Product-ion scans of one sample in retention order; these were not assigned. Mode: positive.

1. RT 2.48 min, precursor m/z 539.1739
| m/z | rel. int. |
|---|---|
| 210.0667 | 7 |
| 249.0501 | 8 |
| 269.8548 | 8 |
| 380.8717 | 7 |
| 393.9953 | 7 |
| 409.8189 | 7 |
| 419.2265 | 19 |
| 474.1941 | 9 |
| 525.2523 | 7 |
| 536.2833 | 9 |
| 537.1620 | 10 |
| 537.2127 | 7 |
| 537.2437 | 8 |
| 539.1767 | 100 |

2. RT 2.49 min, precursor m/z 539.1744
| m/z | rel. int. |
|---|---|
| 83.0170 | 5 |
| 256.0526 | 9 |
| 339.1055 | 6 |
| 371.1611 | 5 |
| 419.2248 | 15 |
| 430.1312 | 6 |
| 460.3215 | 6 |
| 494.2491 | 7 |
| 529.7502 | 9 |
| 531.0219 | 7 |
| 536.1625 | 5 |
| 536.5942 | 6 |
| 537.1680 | 9 |
| 539.1739 | 100 |

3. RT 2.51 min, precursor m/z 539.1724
| m/z | rel. int. |
|---|---|
| 89.0660 | 5 |
| 131.0002 | 5 |
| 149.0991 | 5 |
| 175.1147 | 6 |
| 215.0508 | 5 |
| 297.0527 | 7 |
| 344.1456 | 5 |
| 357.0288 | 5 |
| 375.2085 | 6 |
| 391.0678 | 8 |
| 419.2206 | 14 |
| 437.2378 | 7 |
| 467.0013 | 10 |
| 539.1762 | 100 |

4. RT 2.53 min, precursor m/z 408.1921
| m/z | rel. int. |
|---|---|
| 150.9493 | 5 |
| 151.0943 | 7 |
| 163.0340 | 5 |
| 187.0556 | 5 |
| 233.7614 | 6 |
| 275.1075 | 14 |
| 289.1463 | 5 |
| 305.1669 | 8 |
| 342.9335 | 6 |
| 349.1936 | 5 |
| 363.1642 | 34 |
| 398.1589 | 5 |
| 406.3882 | 5 |
| 408.1944 | 100 |

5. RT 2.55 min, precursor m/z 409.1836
| m/z | rel. int. |
|---|---|
| 227.1529 | 2 |
| 246.1807 | 1 |
| 251.0830 | 1 |
| 275.1104 | 2 |
| 319.1915 | 1 |
| 322.0051 | 1 |
| 349.1834 | 3 |
| 363.1685 | 4 |
| 391.1630 | 1 |
| 407.1026 | 2 |
| 407.1876 | 100 |
| 409.1844 | 54 |

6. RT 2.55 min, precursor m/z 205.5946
| m/z | rel. int. |
|---|---|
| 89.0615 | 6 |
| 117.0422 | 11 |
| 124.9952 | 6 |
| 126.0429 | 19 |
| 139.0501 | 18 |
| 145.0162 | 17 |
| 149.0360 | 6 |
| 159.8340 | 6 |
| 161.0681 | 67 |
| 163.0285 | 30 |
| 179.0011 | 7 |
| 183.0782 | 100 |
| 184.0859 | 7 |
| 189.0433 | 22 |

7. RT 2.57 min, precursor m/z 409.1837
| m/z | rel. int. |
|---|---|
| 349.1839 | 10 |
| 350.1877 | 2 |
| 407.1205 | 1 |
| 407.1895 | 100 |
| 409.1841 | 23 |

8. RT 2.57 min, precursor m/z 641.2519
| m/z | rel. int. |
|---|---|
| 89.0594 | 19 |
| 133.0869 | 17 |
| 134.0896 | 3 |
| 135.0911 | 2 |
| 156.0134 | 16 |
| 157.0124 | 2 |
| 177.1133 | 12 |
| 265.1722 | 3 |
| 271.0347 | 15 |
| 272.0332 | 3 |
| 308.9821 | 2 |
| 371.2273 | 100 |
| 372.2307 | 16 |
| 373.2328 | 4 |

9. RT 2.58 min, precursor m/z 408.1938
| m/z | rel. int. |
|---|---|
| 349.1844 | 60 |
| 350.1900 | 7 |
| 408.1935 | 100 |

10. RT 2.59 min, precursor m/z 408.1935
| m/z | rel. int. |
|---|---|
| 349.1847 | 53 |
| 350.1881 | 11 |
| 408.1935 | 100 |

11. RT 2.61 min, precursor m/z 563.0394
| m/z | rel. int. |
|---|---|
| 232.1181 | 5 |
| 250.1465 | 6 |
| 275.0767 | 6 |
| 291.1167 | 10 |
| 293.0168 | 100 |
| 294.0160 | 27 |
| 295.0075 | 18 |
| 345.0215 | 7 |
| 363.0085 | 5 |
| 402.0072 | 6 |
| 413.1854 | 5 |
| 471.4281 | 6 |
| 481.2629 | 55 |
| 533.7593 | 7 |

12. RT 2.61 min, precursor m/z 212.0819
| m/z | rel. int. |
|---|---|
| 116.9665 | 10 |
| 139.0507 | 11 |
| 144.0005 | 8 |
| 145.9695 | 14 |
| 147.1054 | 8 |
| 148.0549 | 13 |
| 153.1302 | 12 |
| 161.0697 | 22 |
| 166.1238 | 8 |
| 177.0972 | 10 |
| 183.0798 | 15 |
| 207.0537 | 5 |
| 212.0829 | 100 |

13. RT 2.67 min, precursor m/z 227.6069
| m/z | rel. int. |
|---|---|
| 126.0436 | 22 |
| 139.0513 | 18 |
| 145.0181 | 43 |
| 150.0963 | 7 |
| 161.0666 | 38 |
| 163.0290 | 16 |
| 164.0249 | 6 |
| 181.0381 | 11 |
| 183.0801 | 78 |
| 187.0321 | 9 |
| 189.0421 | 18 |
| 205.0918 | 100 |
| 206.0952 | 10 |
| 207.0556 | 52 |

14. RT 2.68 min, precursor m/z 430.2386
| m/z | rel. int. |
|---|---|
| 87.0452 | 2 |
| 89.0600 | 37 |
| 103.0390 | 4 |
| 131.0716 | 1 |
| 133.0869 | 40 |
| 134.0903 | 1 |
| 177.1132 | 15 |
| 221.1391 | 7 |
| 265.1669 | 3 |
| 309.1913 | 2 |
| 327.2012 | 3 |
| 371.2279 | 3 |
| 415.2544 | 100 |
| 416.2574 | 11 |

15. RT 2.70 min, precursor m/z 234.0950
| m/z | rel. int. |
|---|---|
| 111.0150 | 6 |
| 138.0298 | 6 |
| 139.0429 | 7 |
| 152.0606 | 6 |
| 161.0613 | 18 |
| 162.9059 | 8 |
| 163.1021 | 9 |
| 173.0030 | 6 |
| 174.0749 | 8 |
| 178.9988 | 9 |
| 183.0842 | 16 |
| 203.0643 | 9 |
| 205.0960 | 18 |
| 234.0953 | 100 |

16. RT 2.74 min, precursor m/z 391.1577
| m/z | rel. int. |
|---|---|
| 111.0851 | 49 |
| 132.1060 | 73 |
| 145.0473 | 55 |
| 151.0441 | 53 |
| 229.9213 | 100 |
| 246.1201 | 49 |
| 261.0963 | 63 |
| 271.0847 | 78 |
| 279.1059 | 51 |
| 288.9372 | 71 |
| 319.1265 | 65 |
| 333.1528 | 51 |
| 355.0202 | 84 |
| 389.1512 | 76 |

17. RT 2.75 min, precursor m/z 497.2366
| m/z | rel. int. |
|---|---|
| 307.2221 | 1 |
| 331.1710 | 1 |
| 407.1885 | 1 |
| 419.2243 | 1 |
| 451.2218 | 2 |
| 495.2406 | 100 |
| 497.2377 | 75 |

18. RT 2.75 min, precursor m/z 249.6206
| m/z | rel. int. |
|---|---|
| 139.0533 | 16 |
| 145.0195 | 37 |
| 161.0677 | 12 |
| 163.0251 | 11 |
| 183.0785 | 41 |
| 189.0421 | 20 |
| 196.0860 | 12 |
| 205.0370 | 10 |
| 205.0927 | 38 |
| 207.0533 | 12 |
| 208.0607 | 10 |
| 218.1045 | 10 |
| 227.1064 | 100 |
| 233.0708 | 30 |

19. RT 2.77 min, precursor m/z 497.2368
| m/z | rel. int. |
|---|---|
| 437.2365 | 9 |
| 438.2411 | 2 |
| 495.2412 | 100 |
| 497.2381 | 28 |

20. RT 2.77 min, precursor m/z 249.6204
| m/z | rel. int. |
|---|---|
| 139.0523 | 11 |
| 145.0198 | 14 |
| 148.0585 | 10 |
| 161.0657 | 21 |
| 163.0282 | 22 |
| 181.0427 | 18 |
| 183.0799 | 24 |
| 189.0435 | 33 |
| 196.0844 | 9 |
| 205.0900 | 48 |
| 207.0554 | 45 |
| 218.0944 | 10 |
| 227.1051 | 100 |
| 233.0728 | 45 |

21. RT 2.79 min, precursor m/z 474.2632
| m/z | rel. int. |
|---|---|
| 87.0441 | 4 |
| 89.0606 | 50 |
| 103.0391 | 14 |
| 133.0867 | 47 |
| 134.0913 | 4 |
| 175.0985 | 3 |
| 177.1126 | 23 |
| 221.1381 | 9 |
| 235.1185 | 3 |
| 265.1638 | 4 |
| 415.2548 | 4 |
| 459.2815 | 100 |
| 460.2848 | 14 |
| 474.2679 | 3 |

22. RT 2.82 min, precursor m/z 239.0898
| m/z | rel. int. |
|---|---|
| 127.9066 | 9 |
| 142.0181 | 11 |
| 143.0055 | 8 |
| 150.0040 | 7 |
| 163.0749 | 6 |
| 189.0068 | 5 |
| 195.0785 | 6 |
| 205.0185 | 6 |
| 205.1237 | 5 |
| 205.9455 | 12 |
| 214.9139 | 14 |
| 219.0020 | 6 |
| 239.0901 | 100 |

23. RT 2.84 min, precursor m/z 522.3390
| m/z | rel. int. |
|---|---|
| 87.0437 | 3 |
| 89.0605 | 54 |
| 133.0869 | 48 |
| 134.0904 | 3 |
| 177.1134 | 23 |
| 221.1393 | 6 |
| 265.1658 | 4 |
| 309.1909 | 3 |
| 459.2796 | 3 |
| 503.3067 | 100 |
| 504.3106 | 23 |
| 505.3127 | 5 |
| 520.3330 | 98 |
| 522.3388 | 5 |

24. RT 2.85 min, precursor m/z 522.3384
| m/z | rel. int. |
|---|---|
| 87.0447 | 3 |
| 89.0602 | 51 |
| 90.0630 | 3 |
| 133.0868 | 46 |
| 134.0901 | 3 |
| 177.1129 | 18 |
| 221.1381 | 7 |
| 265.1636 | 4 |
| 309.1909 | 3 |
| 503.3068 | 100 |
| 504.3092 | 20 |
| 505.3111 | 5 |
| 520.3322 | 94 |
| 522.3392 | 6 |

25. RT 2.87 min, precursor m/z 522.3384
| m/z | rel. int. |
|---|---|
| 87.0439 | 4 |
| 89.0602 | 46 |
| 133.0868 | 42 |
| 134.0900 | 3 |
| 177.1126 | 21 |
| 221.1374 | 5 |
| 265.1656 | 4 |
| 309.1924 | 3 |
| 459.2780 | 3 |
| 503.3064 | 100 |
| 504.3084 | 23 |
| 505.3145 | 5 |
| 520.3329 | 85 |
| 522.3397 | 5 |

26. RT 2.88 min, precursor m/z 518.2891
| m/z | rel. int. |
|---|---|
| 87.0451 | 8 |
| 89.0604 | 60 |
| 103.0398 | 16 |
| 131.0713 | 6 |
| 133.0870 | 60 |
| 134.0906 | 5 |
| 175.0995 | 4 |
| 177.1145 | 21 |
| 191.0928 | 4 |
| 221.1402 | 12 |
| 309.1879 | 4 |
| 459.2766 | 6 |
| 503.3069 | 100 |
| 504.3105 | 15 |

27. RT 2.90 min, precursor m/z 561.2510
| m/z | rel. int. |
|---|---|
| 133.0909 | 12 |
| 168.9254 | 6 |
| 177.1097 | 8 |
| 309.1360 | 7 |
| 357.7276 | 7 |
| 363.1083 | 7 |
| 388.1635 | 8 |
| 406.2303 | 6 |
| 462.2511 | 6 |
| 474.7631 | 7 |
| 479.0251 | 6 |
| 503.3098 | 10 |
| 513.9006 | 9 |
| 561.2531 | 100 |

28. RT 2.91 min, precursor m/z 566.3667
| m/z | rel. int. |
|---|---|
| 87.0445 | 3 |
| 89.0601 | 30 |
| 131.0698 | 2 |
| 133.0870 | 33 |
| 134.0901 | 2 |
| 177.1120 | 15 |
| 221.1397 | 4 |
| 265.1621 | 3 |
| 309.1957 | 2 |
| 547.3320 | 62 |
| 548.3349 | 14 |
| 549.3347 | 4 |
| 564.3589 | 100 |
| 566.3618 | 6 |

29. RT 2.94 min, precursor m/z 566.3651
| m/z | rel. int. |
|---|---|
| 87.0447 | 4 |
| 89.0601 | 33 |
| 131.0712 | 2 |
| 133.0870 | 38 |
| 134.0902 | 2 |
| 177.1132 | 14 |
| 221.1403 | 4 |
| 265.1656 | 2 |
| 309.1925 | 2 |
| 547.3331 | 66 |
| 548.3358 | 15 |
| 549.3415 | 4 |
| 564.3592 | 100 |
| 566.3634 | 5 |

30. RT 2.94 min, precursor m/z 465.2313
| m/z | rel. int. |
|---|---|
| 86.0981 | 1 |
| 102.9708 | 1 |
| 133.0893 | 2 |
| 164.0459 | 1 |
| 168.1218 | 1 |
| 169.2094 | 2 |
| 299.0398 | 1 |
| 312.1138 | 1 |
| 336.0513 | 1 |
| 372.4113 | 1 |
| 419.2238 | 2 |
| 437.2417 | 2 |
| 448.2672 | 1 |
| 465.2291 | 100 |

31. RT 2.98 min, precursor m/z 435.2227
| m/z | rel. int. |
|---|---|
| 135.0197 | 4 |
| 137.0254 | 3 |
| 156.0668 | 4 |
| 177.1151 | 5 |
| 252.9298 | 3 |
| 298.1711 | 5 |
| 362.2048 | 3 |
| 375.1983 | 6 |
| 377.0929 | 4 |
| 394.2114 | 4 |
| 425.4927 | 4 |
| 433.1304 | 4 |
| 433.2048 | 13 |
| 435.2198 | 100 |

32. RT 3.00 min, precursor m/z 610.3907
| m/z | rel. int. |
|---|---|
| 87.0443 | 3 |
| 89.0605 | 33 |
| 90.0643 | 2 |
| 131.0690 | 2 |
| 133.0868 | 31 |
| 134.0903 | 2 |
| 177.1125 | 13 |
| 221.1394 | 4 |
| 265.1624 | 2 |
| 591.3593 | 41 |
| 592.3599 | 11 |
| 593.3603 | 3 |
| 608.3854 | 100 |
| 610.3905 | 7 |

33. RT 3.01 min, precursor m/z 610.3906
| m/z | rel. int. |
|---|---|
| 87.0444 | 3 |
| 89.0603 | 29 |
| 90.0649 | 2 |
| 133.0868 | 31 |
| 134.0901 | 2 |
| 177.1132 | 11 |
| 221.1390 | 3 |
| 265.1656 | 2 |
| 309.1942 | 2 |
| 591.3591 | 45 |
| 592.3605 | 13 |
| 593.3662 | 2 |
| 608.3853 | 100 |
| 610.3919 | 8 |

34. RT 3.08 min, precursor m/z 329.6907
| m/z | rel. int. |
|---|---|
| 89.0609 | 100 |
| 90.0639 | 11 |
| 133.0860 | 44 |
| 144.0780 | 52 |
| 166.0903 | 33 |
| 175.0959 | 10 |
| 177.1143 | 28 |
| 188.1030 | 24 |
| 189.1063 | 5 |
| 210.1217 | 11 |
| 221.1407 | 4 |
| 239.1496 | 4 |
| 283.1740 | 5 |
| 318.2051 | 4 |

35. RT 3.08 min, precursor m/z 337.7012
| m/z | rel. int. |
|---|---|
| 89.0596 | 100 |
| 133.0859 | 65 |
| 144.0785 | 68 |
| 145.0171 | 26 |
| 166.0906 | 45 |
| 177.1149 | 39 |
| 188.1055 | 37 |
| 196.0874 | 24 |
| 210.1165 | 43 |
| 232.1277 | 22 |
| 233.0701 | 39 |
| 251.0802 | 41 |
| 315.1600 | 48 |
| 329.1885 | 40 |

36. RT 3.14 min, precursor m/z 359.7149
| m/z | rel. int. |
|---|---|
| 89.0604 | 100 |
| 133.0881 | 71 |
| 144.0780 | 45 |
| 166.0887 | 40 |
| 177.1125 | 36 |
| 188.1040 | 34 |
| 210.1154 | 25 |
| 232.1293 | 15 |
| 233.0685 | 20 |
| 277.0958 | 23 |
| 337.1709 | 24 |
| 337.6706 | 15 |
| 351.2027 | 51 |
| 351.7027 | 18 |

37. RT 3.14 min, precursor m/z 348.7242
| m/z | rel. int. |
|---|---|
| 80.0545 | 9 |
| 89.0606 | 100 |
| 90.0634 | 9 |
| 124.0821 | 15 |
| 133.0872 | 84 |
| 144.0791 | 24 |
| 155.1017 | 23 |
| 166.0938 | 11 |
| 177.1130 | 59 |
| 188.1053 | 11 |
| 199.1227 | 8 |
| 221.1395 | 10 |
| 340.2152 | 14 |
| 347.1709 | 12 |

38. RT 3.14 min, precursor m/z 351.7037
| m/z | rel. int. |
|---|---|
| 89.0604 | 100 |
| 133.0869 | 53 |
| 134.0899 | 4 |
| 144.0775 | 44 |
| 153.0839 | 5 |
| 155.1001 | 5 |
| 166.0905 | 48 |
| 177.1134 | 24 |
| 188.1056 | 27 |
| 210.1177 | 9 |
| 221.1422 | 10 |
| 287.1504 | 4 |
| 309.2029 | 4 |
| 351.7034 | 4 |

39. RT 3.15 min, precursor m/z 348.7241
| m/z | rel. int. |
|---|---|
| 80.0543 | 12 |
| 89.0599 | 100 |
| 103.0405 | 7 |
| 124.0815 | 7 |
| 133.0857 | 74 |
| 134.0898 | 8 |
| 144.0773 | 9 |
| 155.1008 | 20 |
| 166.0932 | 11 |
| 177.1134 | 47 |
| 199.1259 | 21 |
| 210.1149 | 7 |
| 221.1394 | 14 |
| 243.1555 | 8 |

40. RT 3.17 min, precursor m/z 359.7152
| m/z | rel. int. |
|---|---|
| 89.0601 | 100 |
| 133.0871 | 52 |
| 144.0782 | 33 |
| 166.0893 | 47 |
| 177.1157 | 16 |
| 188.1065 | 53 |
| 210.1196 | 29 |
| 221.1375 | 13 |
| 227.1016 | 11 |
| 232.1295 | 18 |
| 251.0846 | 12 |
| 337.1737 | 21 |
| 337.6699 | 15 |
| 351.2006 | 12 |

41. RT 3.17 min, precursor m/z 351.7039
| m/z | rel. int. |
|---|---|
| 89.0605 | 100 |
| 90.0632 | 9 |
| 113.0588 | 7 |
| 133.0874 | 54 |
| 134.0926 | 7 |
| 144.0790 | 60 |
| 166.0914 | 43 |
| 177.1124 | 28 |
| 178.1207 | 6 |
| 188.1030 | 8 |
| 210.1119 | 7 |
| 265.1652 | 9 |
| 331.1759 | 5 |
| 348.4022 | 7 |

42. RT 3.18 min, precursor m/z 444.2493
| m/z | rel. int. |
|---|---|
| 113.1085 | 3 |
| 135.0592 | 6 |
| 155.1170 | 8 |
| 163.0531 | 9 |
| 191.0852 | 19 |
| 192.0876 | 3 |
| 224.1283 | 3 |
| 276.1689 | 3 |
| 278.7209 | 2 |
| 279.1710 | 16 |
| 280.1774 | 2 |
| 399.2118 | 3 |
| 442.1609 | 23 |
| 444.2495 | 100 |

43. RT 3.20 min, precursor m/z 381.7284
| m/z | rel. int. |
|---|---|
| 89.0601 | 100 |
| 133.0876 | 86 |
| 144.0789 | 22 |
| 155.1010 | 9 |
| 166.0922 | 24 |
| 177.1132 | 35 |
| 188.1055 | 34 |
| 210.1187 | 22 |
| 221.1370 | 13 |
| 232.1302 | 11 |
| 359.1842 | 12 |
| 362.7236 | 9 |
| 373.2133 | 54 |
| 373.7142 | 13 |

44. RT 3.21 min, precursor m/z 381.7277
| m/z | rel. int. |
|---|---|
| 89.0603 | 100 |
| 133.0871 | 59 |
| 144.0794 | 41 |
| 166.0905 | 41 |
| 177.1128 | 32 |
| 188.1047 | 34 |
| 189.0456 | 10 |
| 210.1172 | 22 |
| 233.0747 | 11 |
| 240.1157 | 10 |
| 254.1436 | 16 |
| 359.1828 | 15 |
| 362.2265 | 23 |
| 373.2146 | 50 |

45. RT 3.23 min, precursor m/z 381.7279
| m/z | rel. int. |
|---|---|
| 89.0596 | 100 |
| 91.0631 | 9 |
| 133.0871 | 61 |
| 144.0788 | 49 |
| 151.0704 | 11 |
| 166.0904 | 36 |
| 177.1146 | 28 |
| 188.1058 | 23 |
| 210.1185 | 16 |
| 221.1397 | 14 |
| 232.1279 | 15 |
| 362.2184 | 12 |
| 373.2156 | 40 |
| 373.7180 | 11 |

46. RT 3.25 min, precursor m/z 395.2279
| m/z | rel. int. |
|---|---|
| 80.0544 | 5 |
| 89.0601 | 100 |
| 133.0867 | 47 |
| 144.0773 | 31 |
| 146.0975 | 5 |
| 155.0985 | 8 |
| 166.0900 | 27 |
| 177.1128 | 29 |
| 178.1164 | 6 |
| 188.1061 | 13 |
| 210.1182 | 6 |
| 221.1407 | 18 |
| 265.1705 | 6 |
| 395.2242 | 6 |

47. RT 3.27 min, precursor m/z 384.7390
| m/z | rel. int. |
|---|---|
| 80.0556 | 14 |
| 87.0456 | 12 |
| 89.0601 | 92 |
| 90.0616 | 5 |
| 102.0678 | 20 |
| 117.0889 | 5 |
| 124.0828 | 7 |
| 133.0868 | 100 |
| 146.0939 | 14 |
| 155.1017 | 25 |
| 164.1068 | 7 |
| 177.1134 | 44 |
| 199.1256 | 11 |
| 221.1409 | 11 |

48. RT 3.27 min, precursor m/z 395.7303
| m/z | rel. int. |
|---|---|
| 89.0608 | 100 |
| 103.0405 | 4 |
| 133.0875 | 43 |
| 144.0790 | 18 |
| 166.0910 | 29 |
| 177.1141 | 25 |
| 178.1182 | 6 |
| 188.1045 | 22 |
| 210.1141 | 12 |
| 221.1406 | 7 |
| 222.1452 | 7 |
| 232.1300 | 12 |
| 261.1287 | 4 |
| 351.2012 | 4 |

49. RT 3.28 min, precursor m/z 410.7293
| m/z | rel. int. |
|---|---|
| 87.0452 | 51 |
| 89.0593 | 100 |
| 103.0402 | 76 |
| 133.0879 | 77 |
| 147.0661 | 29 |
| 173.0821 | 18 |
| 177.1201 | 18 |
| 195.0880 | 15 |
| 251.0880 | 22 |
| 279.1526 | 18 |
| 307.9617 | 18 |
| 391.7239 | 19 |
| 402.2171 | 21 |
| 408.2174 | 18 |

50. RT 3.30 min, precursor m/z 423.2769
| m/z | rel. int. |
|---|---|
| 89.0601 | 94 |
| 133.0867 | 100 |
| 144.0766 | 30 |
| 166.0906 | 46 |
| 177.1129 | 55 |
| 188.1057 | 21 |
| 199.1225 | 23 |
| 265.1639 | 14 |
| 406.2527 | 44 |
| 406.7492 | 19 |
| 414.7636 | 15 |
| 417.2424 | 25 |
| 417.7489 | 15 |
| 421.2261 | 45 |

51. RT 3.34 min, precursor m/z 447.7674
| m/z | rel. int. |
|---|---|
| 89.0601 | 100 |
| 133.0868 | 80 |
| 144.0778 | 30 |
| 166.0911 | 21 |
| 177.1127 | 43 |
| 188.1071 | 25 |
| 210.1175 | 33 |
| 232.1292 | 15 |
| 243.1546 | 12 |
| 254.1444 | 21 |
| 437.2371 | 13 |
| 439.2563 | 43 |
| 439.7474 | 23 |
| 440.2658 | 13 |

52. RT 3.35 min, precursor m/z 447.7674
| m/z | rel. int. |
|---|---|
| 89.0595 | 100 |
| 133.0857 | 69 |
| 134.0910 | 16 |
| 144.0774 | 18 |
| 166.0926 | 48 |
| 177.1147 | 49 |
| 188.1039 | 57 |
| 210.1171 | 24 |
| 232.1331 | 30 |
| 254.1440 | 18 |
| 276.1581 | 16 |
| 428.2664 | 22 |
| 439.2531 | 51 |
| 439.7598 | 38 |

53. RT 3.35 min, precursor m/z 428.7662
| m/z | rel. int. |
|---|---|
| 80.0560 | 12 |
| 87.0450 | 8 |
| 89.0605 | 69 |
| 102.0678 | 11 |
| 124.0819 | 19 |
| 133.0868 | 100 |
| 134.0895 | 8 |
| 155.1030 | 12 |
| 177.1130 | 34 |
| 178.1177 | 7 |
| 199.1272 | 20 |
| 221.1397 | 14 |
| 243.1484 | 5 |
| 263.1469 | 6 |

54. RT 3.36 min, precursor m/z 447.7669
| m/z | rel. int. |
|---|---|
| 89.0605 | 100 |
| 133.0872 | 91 |
| 144.0770 | 34 |
| 166.0882 | 18 |
| 177.1124 | 45 |
| 188.1056 | 40 |
| 210.1210 | 21 |
| 221.1396 | 19 |
| 232.1326 | 15 |
| 243.1540 | 15 |
| 254.1451 | 20 |
| 439.2534 | 47 |
| 439.7576 | 34 |
| 440.2614 | 17 |

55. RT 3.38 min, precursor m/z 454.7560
| m/z | rel. int. |
|---|---|
| 89.0609 | 100 |
| 103.0415 | 81 |
| 133.0861 | 87 |
| 144.0767 | 38 |
| 155.0975 | 38 |
| 177.1146 | 75 |
| 188.1033 | 36 |
| 210.1202 | 36 |
| 221.1387 | 42 |
| 239.1212 | 78 |
| 261.1385 | 69 |
| 272.1324 | 38 |
| 443.7685 | 46 |
| 446.2412 | 50 |

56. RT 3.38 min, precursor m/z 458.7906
| m/z | rel. int. |
|---|---|
| 87.0429 | 13 |
| 89.0609 | 52 |
| 124.0811 | 22 |
| 133.0871 | 69 |
| 144.0778 | 17 |
| 155.1014 | 10 |
| 166.0909 | 10 |
| 177.1135 | 42 |
| 188.1026 | 13 |
| 199.1235 | 11 |
| 221.1393 | 25 |
| 272.1435 | 12 |
| 456.2140 | 32 |
| 457.2335 | 100 |

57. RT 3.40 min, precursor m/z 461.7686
| m/z | rel. int. |
|---|---|
| 87.0462 | 11 |
| 89.0600 | 100 |
| 90.0638 | 15 |
| 102.0685 | 11 |
| 133.0872 | 64 |
| 144.0779 | 25 |
| 155.1019 | 10 |
| 166.0896 | 20 |
| 175.0962 | 13 |
| 177.1127 | 52 |
| 188.1039 | 19 |
| 210.1184 | 16 |
| 221.1389 | 10 |
| 265.1680 | 11 |

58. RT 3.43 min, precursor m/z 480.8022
| m/z | rel. int. |
|---|---|
| 80.0542 | 11 |
| 89.0601 | 89 |
| 133.0869 | 100 |
| 144.0778 | 22 |
| 155.1012 | 14 |
| 166.0887 | 17 |
| 177.1151 | 47 |
| 188.1037 | 14 |
| 199.1273 | 19 |
| 221.1420 | 33 |
| 232.1288 | 10 |
| 243.1587 | 13 |
| 478.1982 | 10 |
| 479.2502 | 79 |

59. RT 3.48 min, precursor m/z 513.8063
| m/z | rel. int. |
|---|---|
| 89.0602 | 92 |
| 133.0870 | 91 |
| 166.0907 | 49 |
| 177.1127 | 47 |
| 188.1042 | 43 |
| 210.1197 | 43 |
| 221.1380 | 31 |
| 254.1427 | 43 |
| 276.1580 | 24 |
| 502.8197 | 26 |
| 503.3230 | 24 |
| 505.2940 | 100 |
| 505.7950 | 50 |
| 513.8030 | 59 |

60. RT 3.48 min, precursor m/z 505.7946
| m/z | rel. int. |
|---|---|
| 87.0453 | 12 |
| 89.0601 | 66 |
| 90.0622 | 9 |
| 133.0872 | 100 |
| 144.0790 | 8 |
| 155.1007 | 12 |
| 166.0931 | 20 |
| 177.1122 | 46 |
| 188.1062 | 21 |
| 199.1300 | 10 |
| 210.1179 | 11 |
| 221.1397 | 18 |
| 232.1329 | 15 |
| 254.1440 | 21 |

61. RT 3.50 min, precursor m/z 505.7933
| m/z | rel. int. |
|---|---|
| 80.0550 | 7 |
| 87.0466 | 7 |
| 89.0604 | 90 |
| 102.0741 | 6 |
| 133.0870 | 100 |
| 134.0877 | 6 |
| 146.0933 | 8 |
| 166.0904 | 26 |
| 177.1128 | 46 |
| 188.1022 | 22 |
| 199.1202 | 11 |
| 210.1201 | 20 |
| 243.1474 | 7 |
| 305.6679 | 9 |

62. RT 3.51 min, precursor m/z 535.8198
| m/z | rel. int. |
|---|---|
| 89.0606 | 93 |
| 133.0869 | 84 |
| 144.0781 | 30 |
| 166.0904 | 23 |
| 177.1150 | 27 |
| 188.1036 | 33 |
| 210.1190 | 31 |
| 221.1409 | 28 |
| 232.1300 | 47 |
| 524.8275 | 52 |
| 525.3326 | 25 |
| 527.3077 | 100 |
| 527.8163 | 38 |
| 535.8154 | 52 |

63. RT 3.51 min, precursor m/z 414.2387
| m/z | rel. int. |
|---|---|
| 98.0864 | 5 |
| 113.1091 | 4 |
| 133.0881 | 5 |
| 139.1192 | 4 |
| 149.0549 | 4 |
| 155.1170 | 6 |
| 210.1205 | 4 |
| 247.1463 | 5 |
| 250.1307 | 6 |
| 265.1571 | 30 |
| 266.1598 | 9 |
| 274.1357 | 4 |
| 369.8567 | 4 |
| 414.2370 | 100 |

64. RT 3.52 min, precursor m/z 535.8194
| m/z | rel. int. |
|---|---|
| 89.0605 | 83 |
| 133.0873 | 92 |
| 144.0779 | 43 |
| 166.0914 | 22 |
| 177.1124 | 54 |
| 188.1060 | 46 |
| 210.1209 | 27 |
| 221.1403 | 30 |
| 232.1295 | 24 |
| 254.1452 | 44 |
| 524.8238 | 35 |
| 527.3063 | 90 |
| 527.8069 | 61 |
| 535.8210 | 100 |

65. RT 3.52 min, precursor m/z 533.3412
| m/z | rel. int. |
|---|---|
| 89.0606 | 100 |
| 124.0827 | 18 |
| 133.0882 | 78 |
| 144.0787 | 23 |
| 177.1122 | 68 |
| 188.1033 | 19 |
| 221.1400 | 16 |
| 232.1299 | 29 |
| 254.1428 | 20 |
| 524.8221 | 25 |
| 525.3282 | 27 |
| 527.3094 | 49 |
| 527.8087 | 16 |
| 533.3464 | 18 |

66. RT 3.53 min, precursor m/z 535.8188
| m/z | rel. int. |
|---|---|
| 89.0594 | 100 |
| 133.0858 | 100 |
| 144.0772 | 18 |
| 166.0922 | 27 |
| 177.1135 | 74 |
| 210.1163 | 24 |
| 221.1416 | 30 |
| 232.1289 | 32 |
| 254.1468 | 26 |
| 524.8264 | 29 |
| 525.3437 | 22 |
| 527.3052 | 67 |
| 527.8132 | 31 |
| 535.8168 | 78 |

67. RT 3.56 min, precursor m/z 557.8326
| m/z | rel. int. |
|---|---|
| 89.0610 | 78 |
| 133.0868 | 100 |
| 144.0772 | 25 |
| 166.0909 | 23 |
| 177.1123 | 44 |
| 188.1046 | 35 |
| 210.1167 | 18 |
| 221.1388 | 18 |
| 232.1315 | 29 |
| 546.8425 | 42 |
| 549.3189 | 79 |
| 549.8181 | 53 |
| 550.3231 | 15 |
| 557.8297 | 90 |

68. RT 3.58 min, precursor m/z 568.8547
| m/z | rel. int. |
|---|---|
| 80.0559 | 19 |
| 87.0424 | 20 |
| 89.0598 | 85 |
| 133.0870 | 100 |
| 144.0785 | 19 |
| 166.0904 | 20 |
| 177.1131 | 71 |
| 199.1327 | 23 |
| 218.1155 | 14 |
| 221.1375 | 49 |
| 232.1303 | 31 |
| 254.1443 | 16 |
| 567.3003 | 82 |
| 568.8494 | 23 |

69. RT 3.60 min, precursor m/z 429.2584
| m/z | rel. int. |
|---|---|
| 98.0836 | 16 |
| 113.1105 | 11 |
| 122.0353 | 5 |
| 134.0966 | 9 |
| 155.1159 | 35 |
| 161.0625 | 6 |
| 224.1306 | 7 |
| 260.1757 | 8 |
| 279.1715 | 97 |
| 280.1759 | 15 |
| 281.1802 | 5 |
| 304.2042 | 14 |
| 410.2469 | 5 |
| 429.2587 | 100 |

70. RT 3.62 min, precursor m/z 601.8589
| m/z | rel. int. |
|---|---|
| 89.0610 | 76 |
| 90.0660 | 14 |
| 133.0862 | 100 |
| 144.0788 | 30 |
| 177.1127 | 27 |
| 221.1420 | 24 |
| 232.1323 | 13 |
| 590.8699 | 20 |
| 591.3678 | 14 |
| 593.3420 | 42 |
| 593.8542 | 28 |
| 599.3741 | 15 |
| 599.8878 | 14 |
| 601.8577 | 85 |

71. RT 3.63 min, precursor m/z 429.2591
| m/z | rel. int. |
|---|---|
| 98.0860 | 11 |
| 101.1085 | 4 |
| 113.1065 | 4 |
| 114.1128 | 5 |
| 155.1192 | 30 |
| 179.0697 | 11 |
| 224.1283 | 5 |
| 260.1715 | 6 |
| 264.1470 | 7 |
| 279.1706 | 83 |
| 280.1751 | 18 |
| 286.1928 | 7 |
| 304.2060 | 11 |
| 429.2592 | 100 |

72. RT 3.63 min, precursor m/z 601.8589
| m/z | rel. int. |
|---|---|
| 89.0605 | 94 |
| 133.0872 | 100 |
| 177.1121 | 82 |
| 221.1391 | 57 |
| 232.1304 | 17 |
| 254.1439 | 21 |
| 276.1595 | 20 |
| 590.8652 | 45 |
| 591.3693 | 23 |
| 593.3489 | 94 |
| 593.8508 | 57 |
| 599.3841 | 21 |
| 599.8742 | 21 |
| 601.8585 | 100 |

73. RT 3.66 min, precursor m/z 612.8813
| m/z | rel. int. |
|---|---|
| 89.0603 | 49 |
| 103.0375 | 13 |
| 117.0900 | 12 |
| 133.0870 | 100 |
| 166.0881 | 10 |
| 177.1143 | 42 |
| 188.1036 | 13 |
| 221.1387 | 13 |
| 232.1317 | 17 |
| 265.1625 | 10 |
| 276.1568 | 13 |
| 468.2546 | 14 |
| 611.3264 | 66 |
| 612.8834 | 13 |

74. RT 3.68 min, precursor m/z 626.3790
| m/z | rel. int. |
|---|---|
| 87.0442 | 4 |
| 89.0602 | 30 |
| 133.0871 | 26 |
| 177.1122 | 17 |
| 221.1395 | 11 |
| 243.1566 | 6 |
| 265.1668 | 7 |
| 541.0095 | 7 |
| 615.3610 | 5 |
| 622.0260 | 6 |
| 623.0307 | 100 |
| 623.8740 | 15 |
| 624.0317 | 25 |
| 624.3683 | 8 |

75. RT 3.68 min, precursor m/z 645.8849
| m/z | rel. int. |
|---|---|
| 89.0608 | 53 |
| 133.0854 | 76 |
| 144.0781 | 19 |
| 175.0989 | 19 |
| 177.1143 | 25 |
| 276.1600 | 13 |
| 634.8993 | 37 |
| 635.3936 | 15 |
| 637.3725 | 43 |
| 637.8691 | 20 |
| 643.4070 | 38 |
| 643.9062 | 31 |
| 644.0151 | 20 |
| 645.8840 | 100 |

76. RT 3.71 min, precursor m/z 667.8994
| m/z | rel. int. |
|---|---|
| 89.0604 | 31 |
| 122.0628 | 9 |
| 133.0874 | 48 |
| 144.0762 | 8 |
| 177.1117 | 22 |
| 210.1192 | 8 |
| 656.9053 | 22 |
| 657.4023 | 14 |
| 657.9153 | 13 |
| 659.3840 | 24 |
| 659.8888 | 13 |
| 665.4227 | 52 |
| 665.9223 | 26 |
| 667.8995 | 100 |

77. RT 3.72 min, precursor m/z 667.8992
| m/z | rel. int. |
|---|---|
| 89.0606 | 55 |
| 133.0867 | 42 |
| 144.0773 | 14 |
| 177.1126 | 54 |
| 199.1237 | 10 |
| 232.1353 | 14 |
| 254.1473 | 17 |
| 656.9067 | 30 |
| 659.3903 | 41 |
| 659.8896 | 20 |
| 660.3882 | 18 |
| 665.4228 | 56 |
| 665.9168 | 24 |
| 667.9011 | 100 |

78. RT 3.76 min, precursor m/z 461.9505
| m/z | rel. int. |
|---|---|
| 80.0552 | 24 |
| 87.0437 | 17 |
| 89.0608 | 51 |
| 102.0701 | 9 |
| 124.0792 | 13 |
| 133.0871 | 100 |
| 134.0942 | 9 |
| 144.0754 | 11 |
| 155.1009 | 20 |
| 166.0926 | 14 |
| 177.1143 | 41 |
| 199.1259 | 14 |
| 221.1400 | 16 |
| 243.1568 | 10 |

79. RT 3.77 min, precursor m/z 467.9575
| m/z | rel. int. |
|---|---|
| 80.0544 | 22 |
| 89.0606 | 98 |
| 124.0834 | 23 |
| 133.0873 | 100 |
| 144.0793 | 29 |
| 155.0992 | 27 |
| 166.0925 | 23 |
| 177.1118 | 84 |
| 188.1020 | 20 |
| 215.1296 | 77 |
| 221.1390 | 22 |
| 232.1316 | 11 |
| 435.2625 | 26 |
| 466.2047 | 12 |

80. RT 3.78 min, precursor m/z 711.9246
| m/z | rel. int. |
|---|---|
| 89.0610 | 100 |
| 117.0884 | 17 |
| 133.0859 | 85 |
| 175.0937 | 29 |
| 177.1131 | 90 |
| 243.1504 | 17 |
| 265.1685 | 30 |
| 700.9423 | 32 |
| 701.4420 | 19 |
| 703.4067 | 22 |
| 704.4254 | 17 |
| 709.4478 | 83 |
| 709.9458 | 37 |
| 711.9304 | 74 |

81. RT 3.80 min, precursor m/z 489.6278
| m/z | rel. int. |
|---|---|
| 89.0600 | 100 |
| 102.0683 | 28 |
| 103.0406 | 14 |
| 133.0875 | 92 |
| 144.0783 | 22 |
| 155.1002 | 23 |
| 166.0936 | 46 |
| 177.1121 | 73 |
| 188.1041 | 18 |
| 199.1278 | 18 |
| 221.1349 | 20 |
| 243.1525 | 22 |
| 254.1506 | 18 |
| 486.9301 | 17 |

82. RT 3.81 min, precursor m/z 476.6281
| m/z | rel. int. |
|---|---|
| 80.0555 | 10 |
| 87.0458 | 7 |
| 89.0602 | 66 |
| 90.0684 | 7 |
| 111.0742 | 9 |
| 133.0868 | 100 |
| 147.1035 | 7 |
| 155.1008 | 14 |
| 164.1085 | 11 |
| 177.1141 | 47 |
| 178.1135 | 6 |
| 188.1063 | 12 |
| 221.1383 | 17 |
| 432.1458 | 7 |

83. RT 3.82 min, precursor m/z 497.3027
| m/z | rel. int. |
|---|---|
| 80.0554 | 47 |
| 89.0597 | 100 |
| 124.0800 | 35 |
| 133.0883 | 88 |
| 144.0781 | 32 |
| 155.1000 | 18 |
| 177.1127 | 72 |
| 199.1292 | 17 |
| 210.1175 | 17 |
| 215.1276 | 90 |
| 216.1400 | 16 |
| 221.1224 | 18 |
| 221.1412 | 28 |
| 479.2864 | 27 |

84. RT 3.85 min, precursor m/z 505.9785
| m/z | rel. int. |
|---|---|
| 80.0544 | 8 |
| 87.0455 | 15 |
| 89.0603 | 76 |
| 102.0680 | 32 |
| 103.0404 | 9 |
| 124.0817 | 19 |
| 133.0871 | 100 |
| 144.0782 | 15 |
| 146.0947 | 19 |
| 155.0993 | 37 |
| 177.1140 | 56 |
| 199.1269 | 12 |
| 221.1385 | 24 |
| 243.1481 | 12 |

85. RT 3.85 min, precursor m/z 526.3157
| m/z | rel. int. |
|---|---|
| 89.0594 | 100 |
| 124.0816 | 18 |
| 133.0869 | 93 |
| 144.0766 | 17 |
| 146.0948 | 22 |
| 155.1004 | 30 |
| 166.0898 | 19 |
| 177.1131 | 47 |
| 188.1051 | 25 |
| 199.1263 | 31 |
| 210.1192 | 15 |
| 215.1270 | 40 |
| 221.1405 | 30 |
| 232.1308 | 22 |

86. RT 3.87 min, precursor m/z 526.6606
| m/z | rel. int. |
|---|---|
| 80.0543 | 23 |
| 87.0444 | 24 |
| 89.0608 | 64 |
| 102.0689 | 16 |
| 124.0806 | 16 |
| 133.0872 | 100 |
| 146.0950 | 17 |
| 155.1013 | 10 |
| 166.0916 | 17 |
| 177.1139 | 40 |
| 188.1042 | 19 |
| 199.1259 | 24 |
| 215.1320 | 22 |
| 221.1396 | 27 |

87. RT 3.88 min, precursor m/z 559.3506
| m/z | rel. int. |
|---|---|
| 89.0600 | 20 |
| 133.0870 | 18 |
| 177.1146 | 9 |
| 197.1181 | 7 |
| 215.1291 | 100 |
| 259.1565 | 17 |
| 303.1832 | 10 |
| 347.2088 | 7 |
| 523.3175 | 13 |
| 524.3185 | 8 |
| 541.3228 | 20 |
| 557.3102 | 17 |
| 557.6505 | 14 |
| 559.3519 | 12 |

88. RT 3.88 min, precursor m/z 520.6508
| m/z | rel. int. |
|---|---|
| 87.0457 | 24 |
| 89.0613 | 100 |
| 102.0670 | 16 |
| 103.0386 | 20 |
| 124.0818 | 13 |
| 133.0848 | 77 |
| 146.0940 | 15 |
| 155.0978 | 13 |
| 175.0968 | 32 |
| 177.1104 | 52 |
| 199.1270 | 34 |
| 221.1414 | 32 |
| 254.1522 | 15 |
| 265.1635 | 17 |

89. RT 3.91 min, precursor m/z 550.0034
| m/z | rel. int. |
|---|---|
| 87.0438 | 29 |
| 89.0611 | 100 |
| 102.0684 | 20 |
| 124.0820 | 40 |
| 133.0871 | 88 |
| 134.0899 | 13 |
| 146.0948 | 30 |
| 155.0995 | 20 |
| 175.1015 | 12 |
| 177.1134 | 74 |
| 195.0948 | 12 |
| 199.1262 | 23 |
| 221.1381 | 25 |
| 265.1679 | 18 |

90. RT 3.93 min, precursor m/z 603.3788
| m/z | rel. int. |
|---|---|
| 89.0609 | 4 |
| 133.0864 | 12 |
| 197.1185 | 4 |
| 215.1291 | 100 |
| 216.1307 | 15 |
| 221.1356 | 4 |
| 241.1412 | 4 |
| 259.1532 | 13 |
| 303.1841 | 14 |
| 435.2590 | 4 |
| 567.3336 | 16 |
| 568.3363 | 6 |
| 585.3492 | 15 |
| 603.3775 | 26 |

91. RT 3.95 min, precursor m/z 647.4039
| m/z | rel. int. |
|---|---|
| 89.0603 | 8 |
| 133.0873 | 6 |
| 177.1079 | 4 |
| 197.1195 | 10 |
| 215.1291 | 100 |
| 216.1308 | 11 |
| 259.1526 | 18 |
| 303.1812 | 14 |
| 347.2101 | 4 |
| 435.2570 | 4 |
| 611.3618 | 13 |
| 612.3604 | 4 |
| 629.3680 | 6 |
| 647.4045 | 23 |

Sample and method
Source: Homo sapiens
Mass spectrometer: maXis
Study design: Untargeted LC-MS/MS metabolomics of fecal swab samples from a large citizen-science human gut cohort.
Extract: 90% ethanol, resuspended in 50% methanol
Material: feces
Clinical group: unhealthy (not otherwise specified)
Project: AmericanGut3K dataset
MassIVE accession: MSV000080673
